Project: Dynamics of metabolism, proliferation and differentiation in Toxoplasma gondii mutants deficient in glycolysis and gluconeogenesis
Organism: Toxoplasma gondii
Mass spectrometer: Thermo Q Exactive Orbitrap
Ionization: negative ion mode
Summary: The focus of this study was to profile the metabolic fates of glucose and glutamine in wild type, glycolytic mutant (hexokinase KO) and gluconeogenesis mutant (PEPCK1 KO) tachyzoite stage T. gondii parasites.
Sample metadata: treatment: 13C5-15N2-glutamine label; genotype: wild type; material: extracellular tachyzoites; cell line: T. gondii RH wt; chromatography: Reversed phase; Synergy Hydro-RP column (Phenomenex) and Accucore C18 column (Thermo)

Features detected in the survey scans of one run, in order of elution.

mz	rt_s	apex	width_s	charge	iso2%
158.900	1052	4.2e4	13	-	-
221.908	1052	4.1e4	6	-	-
618.371	1052	3.7e4	5	-	-
568.327	1052	1.0e5	25	-	-
341.206	1052	7.1e4	20	-	-
369.301	1052	4.3e4	3	-	-
119.035	1052	3.7e4	6	-	-
137.917	1053	4.1e4	5	-	-
243.124	1053	3.5e4	2	-	-
215.009	1053	6.6e4	2	-	-
127.003	1053	3.7e4	5	-	-
286.862	1053	3.5e4	2	-	-
101.980	1053	6.4e4	55	-	-
124.954	1053	4.8e4	8	-	-
515.300	1054	1.5e5	33	-	-
558.315	1054	6.0e4	18	-	-
469.296	1054	6.6e4	25	-	-
641.540	1054	6.6e4	25	-	-
266.804	1054	4.6e4	15	-	-
228.799	1054	3.6e4	4	-	-
413.918	1054	3.5e4	4	-	-
660.555	1055	1.8e5	14	-	-
669.580	1055	1.6e5	11	-	-
269.212	1055	1.3e5	15	-	-
661.548	1055	1.3e5	13	-	-
184.934	1055	1.1e5	30	-	-
173.828	1055	9.5e4	37	-	-
140.034	1055	4.5e4	25	-	-
342.200	1055	3.8e4	9	-	-
159.938	1055	3.7e4	5	-	-
145.991	1055	3.7e4	6	-	-
135.970	1055	3.3e5	38	-	-
139.943	1055	1.1e5	33	-	-
129.018	1055	9.7e4	7	-	-
730.180	1055	3.7e4	2	-	-
283.265	1055	3.4e4	3	-	-
152.886	1055	6.7e4	2	-	-
288.102	1055	3.8e4	7	-	-
397.159	1055	1.1e5	18	-	-
119.946	1055	9.3e4	47	-	-
524.301	1055	3.9e4	4	-	-
248.966	1055	3.7e4	17	-	-
407.188	1056	1.2e5	44	-	-
557.322	1056	7.0e4	21	-	-
708.591	1056	4.5e4	14	-	-
268.801	1056	6.8e4	21	-	-
851.564	1056	3.6e4	4	-	-
211.134	1056	3.4e4	6	-	-
245.104	1056	1.4e5	158	-	-
190.842	1056	1.4e5	70	-	-
409.279	1056	5.2e4	5	-	-
446.198	1056	5.1e4	22	-	-
568.354	1056	4.7e4	12	-	-
211.097	1056	3.7e4	20	-	-
191.007	1056	1.6e5	64	-	-
192.840	1056	1.2e5	45	-	-
662.552	1056	7.0e4	10	-	-
362.284	1056	5.7e4	10	-	-
673.482	1056	4.5e4	9	-	-
259.773	1056	4.5e4	11	-	-
298.888	1056	3.7e4	2	-	-
513.303	1057	2.8e5	57	1	-
670.583	1057	7.6e4	12	-	-
642.544	1057	7.1e4	26	-	-
267.914	1057	4.2e4	16	-	-
139.006	1057	3.5e5	21	-	-
556.319	1057	1.9e5	24	-	-
684.610	1057	4.3e4	3	-	-
298.006	1057	3.8e4	5	-	-
223.905	1057	3.7e4	2	-	-
515.282	1057	3.6e4	15	-	-
298.131	1057	1.1e5	52	-	-
504.336	1057	4.9e4	11	-	-
179.071	1057	4.1e4	17	-	-
317.841	1057	4.0e4	13	-	-
163.949	1058	6.8e4	35	-	-
495.300	1058	3.9e4	5	-	-
618.478	1058	3.8e4	3	-	-
543.348	1058	3.4e4	2	-	-
617.521	1058	8.8e4	37	-	-
168.989	1058	6.5e4	23	-	-
731.632	1058	3.7e4	2	-	-
525.331	1058	1.3e5	94	-	-
751.540	1058	4.7e4	4	-	-
644.307	1058	3.7e4	11	-	-
226.830	1058	3.6e4	10	-	-
171.831	1058	3.6e5	75	-	-
158.975	1058	1.5e5	38	-	-
494.308	1058	1.0e5	41	-	-
174.886	1058	6.6e4	33	-	-
364.005	1058	4.6e4	22	-	-
215.092	1058	4.5e4	24	-	-
283.265	1058	3.8e4	8	-	-
569.329	1059	5.1e4	7	-	-
224.937	1059	4.9e4	13	-	-
328.981	1059	4.4e4	15	-	-
495.318	1059	3.7e4	6	-	-
513.221	1059	3.6e4	8	-	-
146.965	1059	3.7e4	2	-	-
257.212	1059	8.7e4	12	-	-
158.081	1059	4.1e4	7	-	-
642.320	1059	4.0e4	6	-	-
129.018	1059	6.3e4	1	-	-
394.976	1060	4.2e4	3	-	-
327.254	1060	3.6e4	5	-	-
215.009	1060	3.4e4	3	-	-
298.006	1060	3.6e4	13	-	-
108.006	1060	4.5e4	9	-	-
525.310	1060	4.0e4	7	-	-
624.306	1060	3.8e4	6	-	-
455.285	1060	8.8e4	29	-	-
280.983	1060	4.6e4	10	-	-
353.216	1060	4.6e4	7	-	-
803.565	1060	4.3e4	6	-	-
297.207	1060	3.9e4	7	-	-
147.029	1060	3.9e4	11	-	-
852.957	1060	3.5e4	9	-	-
691.530	1061	6.0e4	22	-	-
329.249	1061	4.9e4	8	-	-
480.326	1061	4.5e4	19	-	-
532.301	1061	3.5e4	10	-	-
695.467	1061	3.4e4	11	-	-
129.018	1061	8.8e4	2	-	-
381.232	1061	7.0e4	11	-	-
314.047	1061	4.7e4	5	-	-
313.239	1061	4.3e4	10	-	-
159.938	1061	3.6e4	5	-	-
706.531	1061	5.7e4	8	-	-
146.921	1061	4.5e4	20	-	-
168.986	1061	3.7e4	14	-	-
478.295	1061	3.6e4	2	-	-
683.595	1062	5.5e4	23	-	-
581.435	1062	4.5e4	6	-	-
465.319	1062	3.9e4	9	-	-
295.095	1062	5.7e4	19	-	-
151.025	1062	4.8e4	22	-	-
118.932	1062	4.8e4	17	-	-
135.030	1062	4.7e4	16	-	-
194.837	1062	4.3e4	15	-	-
141.055	1062	4.3e4	34	-	-
682.559	1062	3.8e4	3	-	-
707.460	1062	3.6e4	7	-	-
157.900	1062	3.3e5	41	-	-
212.979	1062	4.9e4	12	-	-
399.156	1062	4.5e4	14	-	-
197.081	1062	4.1e4	16	-	-
181.071	1062	3.7e4	6	-	-
156.920	1062	5.4e4	5	-	-
163.003	1062	3.6e4	9	-	-
241.144	1062	3.6e4	14	-	-
215.129	1062	3.5e4	14	-	-
485.284	1063	6.6e4	20	-	-
653.302	1063	4.2e4	18	-	-
271.192	1063	3.9e4	10	-	-
569.329	1063	3.4e4	6	-	-
114.933	1063	1.8e5	43	-	-
367.232	1063	5.3e4	13	-	-
201.076	1063	4.7e4	37	-	-
123.011	1063	3.7e4	5	-	-
249.150	1063	3.5e4	8	-	-
454.166	1064	1.1e5	44	-	-
173.978	1064	6.8e4	33	-	-
428.241	1064	5.9e4	5	-	-
181.939	1064	5.3e4	13	-	-
162.930	1064	4.7e4	11	-	-
375.291	1064	4.1e4	4	-	-
533.199	1064	4.0e4	9	-	-
878.593	1064	3.6e4	7	-	-
831.662	1064	3.4e4	2	-	-
142.948	1064	4.1e4	29	-	-
150.889	1064	1.7e5	5	-	-
117.918	1064	1.3e5	44	-	-
356.187	1064	7.8e4	6	-	-
455.295	1064	4.9e4	5	-	-
227.201	1065	4.8e4	5	-	-
211.134	1065	3.8e4	6	-	-
193.086	1065	3.7e4	26	-	-
129.018	1065	9.3e4	5	-	-
526.332	1065	4.4e4	10	-	-
172.087	1065	3.6e4	15	-	-
374.907	1065	3.4e4	2	-	-
133.923	1065	4.4e4	15	-	-
255.233	1065	3.7e4	63	-	-
243.160	1065	3.7e4	11	-	-
124.001	1066	2.9e5	52	-	-
145.923	1066	1.6e5	43	-	-
160.935	1066	1.0e5	44	-	-
142.928	1066	6.9e4	33	-	-
137.046	1066	6.8e4	51	-	-
199.133	1066	3.5e4	5	-	-
516.303	1066	4.3e4	23	-	-
146.982	1066	3.5e4	14	-	-
215.009	1066	5.1e4	3	-	-
118.923	1067	3.5e5	44	-	-
121.943	1067	4.4e4	8	-	-
197.118	1067	3.7e4	3	-	-
141.967	1067	1.7e5	55	-	-
129.018	1067	7.3e4	1	-	-
138.909	1067	3.8e4	3	-	-
994.939	1067	1.0e5	27	-	-
842.973	1067	6.2e4	5	-	-
210.936	1067	4.1e4	14	-	-
113.925	1068	1.6e5	49	-	-
617.369	1068	9.7e4	46	-	-
143.964	1068	5.8e4	37	-	-
132.920	1068	4.5e4	23	-	-
158.081	1068	4.5e4	8	-	-
179.879	1068	4.1e4	22	-	-
134.048	1068	4.0e4	22	-	-
437.288	1068	3.8e4	8	-	-
146.965	1068	3.7e4	11	-	-
166.050	1068	3.5e4	16	-	-
132.922	1068	2.9e5	39	-	-
232.931	1068	3.9e4	4	-	-
180.077	1068	3.6e4	3	-	-
183.102	1068	4.4e4	28	-	-
135.019	1068	3.5e4	10	-	-
327.870	1068	3.5e4	6	-	-
427.235	1069	1.9e5	49	-	-
530.303	1069	8.1e4	31	-	-
129.018	1069	6.2e4	1	-	-
479.375	1069	3.5e4	1	-	-
642.321	1070	4.0e4	14	-	-
118.926	1070	1.2e5	9	-	-
215.009	1070	4.7e4	9	-	-
227.129	1070	4.3e4	39	-	-
564.322	1070	4.9e4	24	-	-
314.047	1070	4.1e4	56	-	-
162.019	1070	4.0e4	5	-	-
337.899	1070	3.6e4	28	-	-
328.981	1070	3.5e4	6	-	-
618.478	1071	4.1e4	30	-	-
288.859	1071	3.5e4	13	-	-
129.018	1071	7.1e4	4	-	-
558.358	1071	4.0e4	10	-	-
707.460	1071	4.0e4	8	-	-
618.526	1071	3.7e4	4	-	-
409.279	1071	3.5e4	6	-	-
230.900	1071	3.5e4	2	-	-
119.923	1072	5.0e4	7	-	-
181.071	1072	7.5e4	3	-	-
393.172	1072	3.4e4	9	-	-
641.322	1072	8.1e4	29	-	-
299.259	1072	2.5e5	22	-	-
564.343	1072	1.0e5	21	-	-
590.339	1072	4.0e4	18	-	-
618.370	1072	3.5e4	2	-	-
494.297	1073	8.0e4	13	1	-
110.035	1073	4.5e4	21	-	-
471.242	1073	4.9e4	18	-	-
252.852	1073	4.2e4	32	-	-
194.905	1073	6.0e4	34	-	-
152.883	1073	3.4e4	8	-	-
168.989	1074	5.3e4	5	-	-
293.177	1074	3.7e4	7	-	-
180.989	1074	3.5e4	2	-	-
563.345	1074	2.4e5	53	-	-
845.952	1074	1.4e5	11	-	-
473.235	1074	8.1e4	43	-	-
693.347	1074	5.7e4	13	-	-
592.283	1074	3.5e4	6	-	-
477.371	1074	4.6e4	4	-	-
341.270	1074	3.9e4	6	-	-
300.263	1075	5.5e4	17	-	-
607.398	1075	4.4e4	7	-	-
211.097	1075	3.4e4	22	-	-
541.351	1075	2.6e5	62	1	-
321.244	1075	6.8e4	6	-	-
521.275	1075	6.5e4	25	-	-
519.336	1075	5.1e4	11	-	-
283.192	1075	3.6e4	43	-	-
944.942	1075	1.8e5	19	-	-
167.034	1075	3.9e4	6	-	-
518.335	1076	1.2e5	32	-	-
212.999	1076	6.1e4	40	-	-
163.003	1076	3.5e4	5	-	-
230.900	1076	3.4e4	3	-	-
209.955	1076	3.6e4	16	-	-
139.006	1077	2.2e5	8	-	-
173.895	1077	1.7e5	1	-	-
150.889	1077	1.0e5	1	-	-
199.929	1077	4.3e4	3	-	-
129.018	1077	7.4e4	3	-	-
945.946	1077	4.4e4	17	-	-
455.295	1077	4.2e4	7	-	-
702.562	1077	4.0e4	37	-	-
420.289	1078	8.0e4	6	-	-
578.356	1078	7.2e4	22	-	-
469.329	1078	4.3e4	9	-	-
257.212	1078	7.0e4	7	-	-
707.461	1078	4.3e4	9	-	-
428.242	1078	7.4e4	28	-	-
776.961	1078	4.3e4	8	-	-
644.346	1078	4.2e4	20	-	-
525.310	1078	4.2e4	4	-	-
430.318	1078	9.1e4	7	1	-
589.336	1078	8.7e4	17	-	-
731.632	1078	5.3e4	19	-	-
381.247	1078	4.6e4	19	-	-
639.534	1078	3.8e4	12	-	-
515.317	1078	3.6e4	6	-	-
526.332	1079	4.7e4	4	-	-
504.335	1079	4.5e4	16	-	-
129.018	1079	7.6e4	3	-	-
335.902	1079	6.2e4	35	-	-
250.854	1079	8.7e4	59	-	-
381.174	1079	7.0e4	12	-	-
398.234	1080	5.1e4	8	-	-
472.232	1081	2.2e5	53	-	-
351.158	1081	3.9e4	15	-	-
494.296	1081	3.5e4	3	-	-
503.342	1081	8.9e4	16	-	-
426.172	1081	5.5e4	5	-	-
355.322	1081	3.7e4	13	-	-
638.531	1082	8.6e4	8	-	-
664.566	1082	8.2e4	11	1	-
601.308	1082	6.6e4	10	1	-
473.283	1082	4.1e4	14	-	-
450.300	1082	5.1e4	42	-	-
521.334	1082	3.5e4	6	-	-
502.340	1082	2.3e5	97	-	-
776.554	1083	7.2e4	23	-	-
114.989	1083	3.8e4	15	-	-
281.249	1084	7.6e4	34	-	-
673.482	1085	5.2e4	20	-	-
248.856	1085	4.6e4	64	-	-
129.018	1085	6.7e4	4	-	-
532.301	1085	3.9e4	22	-	-
277.943	1085	8.1e4	41	-	-
366.875	1085	4.7e4	21	-	-
230.900	1085	4.3e4	22	-	-
651.570	1085	3.7e4	13	-	-
490.825	1085	3.5e4	14	-	-
699.498	1086	5.8e4	16	-	-
102.956	1086	1.8e5	68	-	-
121.912	1086	1.4e5	23	-	-
123.910	1086	7.5e4	17	-	-
471.877	1086	4.3e4	20	-	-
239.060	1086	4.0e4	11	-	-
172.940	1086	3.5e4	19	-	-
104.953	1086	8.7e4	52	-	-
364.878	1086	7.4e4	18	-	-
627.910	1086	5.7e4	12	-	-
539.865	1086	5.0e4	10	-	-
838.547	1087	4.5e4	13	-	-
625.554	1087	1.3e5	26	-	-
510.293	1087	5.1e4	16	-	-
914.586	1087	3.5e4	7	-	-
170.943	1087	8.5e4	25	-	-
721.506	1087	7.9e4	21	1	-
220.965	1087	6.4e4	17	-	-
374.907	1087	1.9e5	16	-	-
287.972	1087	1.7e5	18	-	-
215.009	1087	7.8e4	1	-	-
228.903	1087	6.8e4	15	-	-
692.621	1087	6.2e4	26	-	-
656.888	1087	5.9e4	9	-	-
434.863	1087	5.1e4	15	-	-
403.889	1087	4.9e4	19	-	-
580.868	1087	4.1e4	9	-	-
607.852	1087	3.7e4	15	-	-
384.936	1088	3.2e5	13	-	-
306.919	1088	3.0e5	17	-	-
747.520	1088	2.9e5	22	-	-
452.923	1088	2.7e5	12	1	-
238.932	1088	2.2e5	20	-	-
520.911	1088	2.1e5	10	-	-
541.335	1088	1.9e5	24	1	-
588.899	1088	1.3e5	11	-	-
578.870	1088	1.3e5	12	-	-
423.947	1088	1.2e5	17	-	-
296.890	1088	1.1e5	24	-	-
608.319	1088	9.8e4	15	-	-
774.538	1088	9.1e4	19	-	-
413.918	1088	8.9e4	20	-	-
481.906	1088	8.9e4	13	-	-
219.984	1088	8.3e4	28	-	-
549.894	1088	7.7e4	14	-	-
240.929	1088	7.6e4	16	-	-
568.841	1088	6.9e4	13	-	-
326.983	1088	5.2e4	24	-	-
286.862	1088	5.1e4	29	-	-
592.468	1088	4.1e4	12	-	-
347.927	1088	3.9e4	23	-	-
394.970	1088	3.9e4	12	-	-
675.840	1088	3.5e4	9	-	-
355.959	1088	1.7e5	18	-	-
625.337	1088	6.8e4	17	-	-
636.829	1088	5.1e4	11	-	-
502.851	1088	5.1e4	16	-	-
570.838	1088	4.5e4	13	-	-
723.498	1088	4.5e4	24	-	-
929.540	1088	3.8e4	16	-	-
911.567	1088	6.3e4	18	-	-
591.464	1088	6.1e4	19	-	-
646.858	1088	6.0e4	11	-	-
913.582	1088	4.8e4	17	-	-
695.467	1088	3.6e4	13	-	-
775.551	1089	1.3e5	22	-	-
748.523	1089	1.3e5	22	-	-
